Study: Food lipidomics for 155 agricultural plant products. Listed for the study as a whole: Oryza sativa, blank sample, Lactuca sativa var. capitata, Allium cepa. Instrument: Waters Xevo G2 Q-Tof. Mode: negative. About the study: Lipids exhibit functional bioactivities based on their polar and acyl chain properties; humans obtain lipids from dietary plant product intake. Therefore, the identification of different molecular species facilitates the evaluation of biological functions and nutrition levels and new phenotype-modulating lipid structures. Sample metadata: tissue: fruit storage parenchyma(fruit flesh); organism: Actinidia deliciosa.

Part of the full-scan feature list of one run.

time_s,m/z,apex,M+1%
459,699.505,3.0e2,-
459,885.673,3.9e2,-
459,115.001,1.7e2,-
460,299.205,4.8e2,-
460,102.933,2.1e2,-
460,112.011,1.1e2,-
460,143.951,3.6e2,-
460,148.053,4.2e2,-
460,673.478,1.6e2,-
460,120.057,1.4e2,-
460,221.840,2.5e2,-
461,130.041,1.2e2,-
461,139.054,1.2e2,-
461,158.974,3.1e2,-
461,142.881,3.9e2,-
461,279.908,1.3e2,-
461,159.892,1.3e2,-
461,174.954,3.1e2,-
461,672.471,2.6e2,-
461,912.695,2.4e2,-
461,669.448,2.0e2,-
461,162.890,1.4e2,-
462,114.997,1.6e2,-
462,181.075,1.5e2,-
462,133.008,2.2e2,-
462,107.023,1.4e2,-
462,299.195,4.5e2,-
462,136.052,1.9e2,-
462,192.017,1.8e2,-
462,185.046,1.5e2,-
463,261.894,4.0e2,-
463,146.882,1.0e2,-
463,195.811,1.8e2,-
463,699.496,3.2e2,-
463,377.272,3.1e2,-
463,231.929,2.5e2,-
463,199.803,1.9e2,-
463,698.477,1.5e2,-
463,137.031,1.3e2,-
463,146.964,1.1e2,-
